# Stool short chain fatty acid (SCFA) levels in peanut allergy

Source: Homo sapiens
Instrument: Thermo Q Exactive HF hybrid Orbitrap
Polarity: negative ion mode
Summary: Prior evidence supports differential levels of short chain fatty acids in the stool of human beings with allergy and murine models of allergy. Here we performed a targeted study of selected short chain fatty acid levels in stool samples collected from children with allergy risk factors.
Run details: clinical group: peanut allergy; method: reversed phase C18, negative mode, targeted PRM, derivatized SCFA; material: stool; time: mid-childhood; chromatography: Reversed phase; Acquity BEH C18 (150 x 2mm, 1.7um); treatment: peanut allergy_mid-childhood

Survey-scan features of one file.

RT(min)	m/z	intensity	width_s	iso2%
6.14	240.9032	5.2e3	3	-
6.15	316.9067	6.7e3	40	-
6.15	165.0187	6.5e3	5	-
6.15	226.9006	6.2e3	6	-
6.15	345.8649	6.1e3	14	-
6.15	482.8127	5.7e3	21	-
6.15	187.8732	8.9e3	63	-
6.15	366.9314	8.7e3	10	-
6.15	324.8828	7.7e3	51	-
6.15	220.9129	6.9e3	14	-
6.15	281.8554	5.3e3	2	-
6.16	235.9898	1.6e4	2	-
6.16	339.9103	8.8e3	5	-
6.16	190.9745	6.0e3	2	-
6.16	401.8831	5.3e3	4	-
6.16	187.8885	6.2e3	3	-
6.16	210.9288	5.7e3	2	-
6.16	283.9546	5.3e3	3	-
6.17	184.8893	5.4e3	3	-
6.17	301.9348	1.1e4	49	-
6.17	199.8992	1.3e4	7	-
6.17	242.8765	6.5e3	16	-
6.17	288.9151	5.1e3	4	-
6.18	303.9504	5.9e3	2	-
6.18	215.9265	5.5e3	2	-
6.18	239.0538	5.3e3	3	-
6.18	174.9141	2.3e4	7	-
6.18	235.8615	1.7e4	5	-
6.18	344.1105	7.9e3	2	-
6.18	231.9556	5.4e3	6	-
6.18	169.0113	5.2e3	4	-
6.19	390.8752	8.1e3	43	-
6.19	356.9415	6.7e3	16	-
6.19	410.8133	5.0e3	6	-
6.19	199.0973	5.9e3	17	-
6.20	241.1025	1.3e4	3	-
6.20	384.1105	1.8e4	3	-
6.20	339.9116	9.5e3	9	-
6.20	420.8605	8.1e3	23	-
6.20	333.0848	6.1e3	2	-
6.20	189.8703	5.9e3	2	-
6.20	457.0166	5.4e3	2	-
6.20	369.9225	5.4e3	6	-
6.20	423.0086	1.8e4	3	-
6.20	265.8514	1.2e4	63	-
6.20	357.0913	7.0e3	2	-
6.20	322.1120	6.3e3	1	-
6.20	457.0900	5.8e3	2	-
6.20	355.8939	5.7e3	5	-
6.20	185.0428	5.6e3	12	-
6.20	475.8605	5.3e3	7	-
6.21	238.0835	1.1e4	4	-
6.21	492.8066	6.6e3	24	-
6.21	181.0162	1.1e4	3	-
6.21	363.8894	7.3e3	3	-
6.21	255.8225	6.4e3	40	-
6.21	434.8741	5.7e3	3	-
6.22	258.0658	1.0e4	3	-
6.22	396.8825	5.4e3	3	-
6.22	226.9001	5.1e3	3	-
6.22	400.9101	5.1e3	8	-
6.22	290.9497	6.9e3	3	-
6.22	414.8908	6.8e3	24	-
6.22	438.8749	5.9e3	3	-
6.23	401.9914	8.2e3	3	-
6.23	383.9309	8.0e3	3	-
6.23	325.9070	5.7e3	5	-
6.23	381.9339	1.4e4	3	-
6.23	259.9165	5.1e3	3	-
6.24	325.0561	1.6e4	3	-
6.24	354.9674	9.6e3	2	-
6.24	371.0617	7.8e3	3	-
6.24	360.9750	6.2e3	12	-
6.24	356.9652	5.8e3	2	-
6.24	174.9968	2.3e4	6	-
6.24	391.9627	1.8e4	3	-
6.24	207.9844	7.6e3	7	-
6.24	353.9596	7.5e3	3	-
6.24	183.9128	6.7e3	3	-
6.25	393.9596	5.8e3	2	-
6.25	181.0158	1.1e4	2	-
6.25	180.8131	7.5e3	6	-
6.25	385.9399	5.2e3	4	-
6.26	235.9907	1.6e4	7	-
6.26	327.9073	6.3e3	2	-
6.26	401.8833	6.0e3	2	-
6.26	291.1105	1.2e4	4	-
6.26	168.9056	7.8e3	10	-
6.26	168.9197	5.3e3	14	-
6.26	447.9105	5.0e3	2	-
6.26	180.8120	1.0e4	8	-
6.26	392.8471	8.7e3	54	-
6.26	266.9104	5.5e3	5	-
6.26	233.9106	5.3e3	11	-
6.27	278.9715	5.6e3	4	-
6.27	194.9665	5.6e3	11	-
6.27	318.9528	5.4e3	2	-
6.27	235.8615	1.5e4	4	-
6.27	333.8954	9.7e3	44	-
6.27	171.0195	8.1e3	12	-
6.27	284.9324	6.6e3	2	-
6.27	222.8859	5.8e3	7	-
6.27	284.9548	5.7e3	4	-
6.27	184.8893	5.5e3	5	-
6.27	190.8814	5.4e3	6	-
6.27	166.0131	5.1e3	3	-
6.28	189.0529	6.3e3	15	-
6.28	396.8826	6.2e3	20	-
6.28	162.9819	5.7e3	6	-
6.28	411.8821	5.3e3	2	-
6.29	181.9264	8.9e3	63	-
6.29	302.0789	7.9e3	3	-
6.29	264.8728	5.8e3	5	-
6.29	356.9417	5.3e3	6	-
6.29	227.9244	5.2e3	5	-
6.29	188.9489	6.1e3	27	-
6.29	174.9335	5.5e3	6	-
6.30	284.1418	2.1e4	3	-
6.30	291.0741	9.0e3	3	-
6.30	347.1376	6.9e3	2	-
6.30	189.8703	5.2e3	1	-
6.31	386.0963	8.6e3	2	-
6.31	187.8606	7.3e3	37	-
6.31	322.1526	6.6e3	2	-
6.31	237.9563	5.5e3	10	-
6.31	453.8220	5.5e3	8	-
6.31	377.8446	5.1e3	3	-
6.32	197.8896	7.5e3	31	-
6.32	374.1478	7.1e3	3	-
6.32	227.9668	6.2e3	11	-
6.32	301.8785	5.3e3	4	-
6.32	354.8964	5.2e3	1	-
6.32	318.9528	5.2e3	1	-
6.32	350.0749	8.0e3	2	-
6.32	272.9448	6.4e3	10	-
6.32	463.8968	5.8e3	6	-
6.33	235.8635	1.3e4	3	-
6.33	350.0613	6.7e3	2	-
6.33	163.0394	6.5e3	39	-
6.33	300.9197	6.4e3	2	-
6.33	250.0472	1.0e4	3	-
6.33	365.8898	9.6e3	4	-
6.33	180.9306	8.4e3	3	-
6.33	170.9026	5.1e3	2	-
6.34	339.9122	8.6e3	6	-
6.34	327.9074	7.7e3	2	-
6.34	421.8432	7.1e3	43	-
6.34	411.8821	5.1e3	1	-
6.34	279.1103	6.7e3	2	-
6.34	414.8907	5.4e3	7	-
6.35	174.9967	2.4e4	6	-
6.35	215.0098	2.1e4	2	-
6.35	224.9134	1.4e4	4	-
6.35	232.7641	1.1e4	37	-
6.35	170.8327	6.9e3	4	-
6.35	190.9750	5.9e3	10	-
6.35	212.9840	5.5e3	4	-
6.35	161.8844	5.3e3	6	-
6.35	257.8196	7.0e3	18	-
6.35	475.8607	5.3e3	12	-
6.35	158.0145	5.0e3	8	-
6.35	337.1161	1.4e4	3	-
6.35	340.1681	1.2e4	3	-
6.35	265.9110	6.0e3	21	-
6.35	260.9204	5.0e3	4	-
6.36	339.9113	9.0e3	5	-
6.36	168.9056	8.9e3	4	-
6.36	305.8612	7.7e3	11	-
6.36	228.9942	5.0e3	2	-
6.36	296.0893	6.1e3	2	-
6.36	336.8595	5.6e3	6	-
6.37	362.1844	8.0e3	2	-
6.37	278.9715	5.7e3	3	-
6.37	325.9070	5.3e3	20	-
6.37	354.8970	5.2e3	2	-
6.37	400.1119	5.0e3	2	-
6.37	179.0345	4.9e3	6	-
6.38	174.9141	2.3e4	3	-
6.38	266.0787	1.8e4	3	-
6.38	438.8747	6.4e3	3	-
6.38	290.9717	5.7e3	1	-
6.38	235.8613	1.5e4	3	-
6.38	207.8777	7.7e3	13	-
6.38	418.8467	5.4e3	16	-
6.38	411.8555	5.2e3	5	-
6.38	377.8582	5.4e3	6	-
6.39	199.8993	1.5e4	10	-
6.39	430.8626	9.1e3	66	-
6.39	385.9398	6.5e3	3	-
6.39	369.9223	5.5e3	2	-
6.39	177.9518	5.1e3	19	-
6.39	174.0016	7.8e3	60	-
6.39	356.9415	6.3e3	25	-
6.39	284.9548	5.9e3	8	-
6.39	411.8820	5.7e3	4	-
6.39	257.8195	5.0e3	3	-
6.40	181.0158	1.1e4	10	-
6.40	388.8920	1.1e4	32	-
6.40	207.9839	7.8e3	4	-
6.40	226.8712	7.5e3	23	-
6.40	228.9637	6.8e3	63	-
6.40	488.8952	6.6e3	43	-
6.40	243.0105	6.6e3	3	-
6.40	345.8648	5.7e3	2	-
6.40	308.8989	5.5e3	16	-
6.40	235.9899	1.6e4	3	-
6.40	199.0021	7.2e3	31	-
6.40	400.9100	6.0e3	5	-
6.40	190.9748	5.6e3	2	-
6.40	215.9264	5.5e3	2	-
6.40	212.9841	5.2e3	4	-
6.40	216.9371	5.0e3	2	-
6.41	279.9551	1.4e4	69	-
6.41	168.9052	5.3e3	2	-
6.41	199.0973	5.6e3	17	-
6.41	401.8831	5.2e3	5	-
6.42	291.8656	6.6e3	24	-
6.42	227.9668	6.5e3	29	-
6.42	174.9334	5.8e3	5	-
6.42	228.9791	5.5e3	3	-
6.42	215.0098	1.6e4	3	-
6.42	171.0195	6.1e3	7	-
6.42	323.9388	5.7e3	13	-
6.42	224.8731	5.5e3	4	-
6.42	288.9014	5.5e3	11	-
6.42	458.8627	5.2e3	2	-
6.43	185.0428	5.8e3	2	-
6.43	287.9132	5.8e3	21	-
6.43	369.9225	5.2e3	2	-
6.43	249.9052	5.1e3	6	-
6.43	290.9717	5.0e3	3	-
6.43	339.9116	1.0e4	7	-
6.43	219.8626	6.2e3	7	-
6.43	411.8557	5.4e3	1	-
6.43	190.8812	5.3e3	10	-
6.43	228.9942	5.2e3	14	-
6.43	174.9143	2.4e4	8	-
6.43	180.9293	1.2e4	8	-
6.43	267.8872	7.3e3	36	-
6.43	239.0150	6.7e3	25	-
6.43	188.8872	6.3e3	4	-
6.43	292.0582	6.1e3	2	-
6.43	308.9075	6.0e3	10	-
6.43	481.8776	5.0e3	7	-
6.43	254.9267	4.9e3	6	-
6.44	255.9222	6.6e3	60	-
6.44	345.8649	5.6e3	4	-
6.45	278.9715	6.8e3	9	-
6.45	197.9228	6.2e3	26	-
6.45	378.8458	5.4e3	7	-
6.45	189.0529	5.2e3	14	-
6.45	199.8993	1.4e4	12	-
6.46	230.7664	8.3e3	27	-
6.46	155.0706	7.1e3	25	-
6.46	354.8964	5.5e3	4	-
6.46	252.9037	7.3e3	47	-
6.46	243.0097	6.1e3	3	-
6.47	302.8996	2.3e4	72	-
6.47	327.0589	8.1e3	4	-
6.47	453.8218	6.1e3	10	-
6.48	323.9009	1.0e4	63	-
6.48	442.8949	9.4e3	32	-
6.48	321.9045	8.8e3	13	-
6.48	200.9192	6.4e3	2	-
6.48	226.9005	5.8e3	5	-
6.48	226.9113	5.7e3	9	-
6.48	185.1178	5.4e3	3	-
6.48	303.9505	5.3e3	2	-
6.48	189.8703	5.1e3	3	-
6.48	215.0098	2.5e4	1	-
6.48	360.9750	5.8e3	2	-
6.48	288.9150	5.6e3	3	-
6.49	189.0165	7.3e3	44	-
6.49	168.9053	7.8e3	3	-
6.49	283.9297	5.6e3	10	-
6.49	214.9485	5.3e3	7	-
6.49	154.8978	8.1e3	51	-
6.50	287.9062	1.0e4	67	-
6.50	151.0393	8.1e3	56	-
6.50	391.8888	7.9e3	58	-
6.50	272.9547	7.8e3	45	-
6.50	193.9318	5.4e3	1	-
6.50	342.8255	6.9e3	36	-
6.50	209.9189	6.0e3	6	-
6.50	170.8327	5.2e3	2	-
6.50	177.9518	5.2e3	2	-
6.50	438.8746	5.1e3	2	-
6.51	235.8617	1.6e4	8	-
6.51	334.8811	8.3e3	2	-
6.51	301.0311	7.9e3	53	-
6.51	222.8859	4.9e3	3	-
6.51	343.8677	1.4e4	65	-
6.51	234.7616	8.1e3	35	-
6.51	385.9398	6.5e3	24	-
6.51	193.0503	6.2e3	12	-
6.51	463.8968	5.3e3	3	-
6.52	252.0992	1.5e4	3	-
6.52	250.8878	5.5e3	27	-
6.52	482.8127	5.4e3	9	-
6.52	411.8820	5.3e3	5	-
6.52	171.9860	5.2e3	6	-
6.52	158.0145	5.5e3	19	-
6.52	401.8830	5.0e3	6	-
6.53	178.9937	6.4e3	18	-
6.53	355.8939	5.9e3	21	-
6.53	266.0787	1.3e4	4	-
6.53	354.1063	7.4e3	2	-
6.53	165.0187	6.0e3	20	-
6.53	194.9664	6.0e3	6	-
6.53	237.9562	5.9e3	9	-
6.53	233.9106	5.4e3	7	-
6.53	240.9031	5.0e3	9	-
6.54	174.9967	2.3e4	7	-
6.54	206.0570	1.9e4	3	-
6.54	181.0159	1.2e4	7	-
6.54	326.8550	8.8e3	30	-
6.54	168.9054	8.4e3	4	-
6.54	207.9841	7.1e3	14	-
6.54	336.0416	7.0e3	2	-
6.54	219.8626	6.3e3	11	-
6.54	227.9244	5.7e3	14	-
6.54	166.9427	5.7e3	8	-
6.54	193.0503	6.1e3	14	-
6.54	363.8900	5.8e3	7	-
6.54	266.9105	5.6e3	7	-
6.55	165.9312	6.6e3	22	-
6.55	226.9005	6.4e3	11	-
6.55	243.0108	6.3e3	13	-
6.55	475.8607	5.2e3	7	-
6.55	411.8555	5.0e3	8	-
6.55	284.9548	6.9e3	5	-
6.55	154.0138	6.2e3	14	-
6.55	174.9334	6.2e3	13	-
6.55	179.0345	5.8e3	10	-
6.56	215.0097	2.0e4	2	-
6.56	278.0787	6.2e3	3	-
6.56	231.9557	5.9e3	22	-
6.57	235.8636	1.1e4	3	-
6.57	187.8884	5.6e3	3	-
6.57	193.9264	5.8e3	47	-
6.57	210.9295	5.6e3	3	-
6.57	244.8884	5.3e3	2	-
6.58	298.8749	5.2e3	3	-
6.58	188.8872	5.0e3	7	-
6.58	190.9749	6.3e3	5	-
6.58	240.9249	5.1e3	7	-
6.59	183.9127	7.2e3	24	-
6.59	255.8224	6.7e3	7	-
6.59	218.9999	5.9e3	58	-
6.59	376.9047	5.3e3	2	-
6.59	235.9906	1.7e4	7	-
6.59	187.9342	7.9e3	60	-
6.59	168.9055	7.4e3	5	-
6.59	256.9374	5.7e3	5	-
6.59	308.9168	1.4e4	39	-
6.59	339.9122	9.8e3	10	-
6.59	208.9767	5.2e3	3	-
6.60	400.1119	6.4e3	2	-
6.60	186.9336	5.7e3	13	-
6.60	327.9074	5.4e3	7	-
6.60	277.9371	5.1e3	8	-
6.60	363.8765	5.8e3	6	-
6.60	245.9476	5.7e3	4	-
6.60	481.8775	5.2e3	7	-
6.61	238.0834	6.7e3	2	-
6.61	297.8277	6.2e3	24	-
6.62	379.0904	1.3e4	2	-
6.62	174.9979	1.2e4	2	-
6.62	235.9925	9.1e3	2	-
6.62	430.0877	8.4e3	3	-
6.62	352.0713	6.3e3	4	-
6.62	378.8460	6.3e3	2	-
6.62	170.8327	5.0e3	7	-
6.62	280.0944	7.0e3	3	-
6.62	181.0172	5.7e3	2	-
6.62	363.8894	5.7e3	5	-
6.62	323.9388	5.6e3	8	-
6.62	159.8932	5.4e3	5	-
6.63	281.8553	4.9e3	7	-
6.64	249.0308	5.1e3	11	-
6.65	211.0462	1.3e4	3	-
6.65	299.9350	1.0e4	3	-
6.65	168.9056	7.6e3	2	-
6.65	255.0110	7.4e3	3	-
6.65	281.0105	6.0e3	2	-
6.65	180.9308	5.4e3	3	-
6.65	360.9750	5.6e3	8	-
6.65	447.9103	5.3e3	6	-
6.65	289.9062	5.1e3	2	-
6.65	309.9639	2.2e4	3	-
6.65	215.0098	2.0e4	3	-
6.65	266.1151	6.0e3	3	-
6.65	169.0113	5.2e3	3	-
6.65	356.9247	5.1e3	2	-
6.65	237.9562	5.1e3	6	-
6.65	288.9014	5.1e3	6	-
6.65	248.9097	4.9e3	5	-
6.66	284.9325	5.7e3	15	-
6.66	226.9003	5.6e3	4	-
6.66	463.8967	5.4e3	5	-
